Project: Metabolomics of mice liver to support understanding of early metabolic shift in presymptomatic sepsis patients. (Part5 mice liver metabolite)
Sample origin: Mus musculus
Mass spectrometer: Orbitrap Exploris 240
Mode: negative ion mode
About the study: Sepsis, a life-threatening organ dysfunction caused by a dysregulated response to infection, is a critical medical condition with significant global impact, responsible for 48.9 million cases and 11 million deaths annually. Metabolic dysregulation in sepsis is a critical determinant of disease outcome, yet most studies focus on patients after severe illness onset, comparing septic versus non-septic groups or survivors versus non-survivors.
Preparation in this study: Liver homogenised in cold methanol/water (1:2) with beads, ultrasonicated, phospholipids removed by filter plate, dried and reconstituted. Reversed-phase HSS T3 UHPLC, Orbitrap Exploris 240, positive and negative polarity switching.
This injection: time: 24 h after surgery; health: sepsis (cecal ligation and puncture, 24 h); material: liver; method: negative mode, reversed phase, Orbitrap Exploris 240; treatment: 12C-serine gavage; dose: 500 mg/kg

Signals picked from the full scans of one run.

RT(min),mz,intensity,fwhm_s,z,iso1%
6.68,945.468,4.9e4,3,-,-
6.69,343.096,2.7e5,3,-,-
6.69,576.239,2.5e5,3,-,-
6.69,885.488,2.2e5,3,1,50
6.69,311.159,2.2e5,3,-,-
6.69,333.068,1.8e5,3,-,-
6.69,342.088,1.5e5,3,-,-
6.69,368.036,1.5e5,3,-,-
6.69,345.096,1.4e5,3,-,-
6.69,784.442,1.3e5,2,-,-
6.69,379.146,1.2e5,3,-,-
6.69,386.099,1.2e5,3,-,-
6.69,548.269,1.1e5,3,1,47
6.69,411.084,1.0e5,3,-,-
6.69,369.044,9.8e4,3,-,-
6.69,670.312,9.7e4,3,-,-
6.69,279.148,9.2e4,3,-,-
6.69,370.033,9.0e4,3,-,-
6.69,529.299,9.0e4,2,-,-
6.69,401.071,8.9e4,2,-,-
6.69,371.041,7.6e4,3,-,-
6.69,328.149,7.4e4,2,-,-
6.69,638.782,5.0e4,3,-,-
6.70,759.405,1.4e5,3,-,-
6.70,619.306,1.2e5,3,-,-
6.70,409.091,1.1e5,3,-,-
6.70,641.313,8.0e4,3,-,-
6.70,373.115,7.5e4,3,-,-
6.70,456.081,7.2e4,3,-,-
6.70,436.112,6.5e4,3,-,-
6.70,419.121,5.2e4,3,-,-
6.70,701.892,5.1e4,3,-,-
6.70,329.089,3.8e4,3,-,-
6.71,366.180,2.1e5,3,-,-
6.71,472.173,1.8e5,3,-,-
6.71,487.109,1.5e5,3,-,-
6.71,393.199,1.5e5,3,1,38
6.71,657.845,1.3e5,3,2,106
6.71,286.177,1.3e5,3,-,-
6.71,503.180,8.6e4,3,-,-
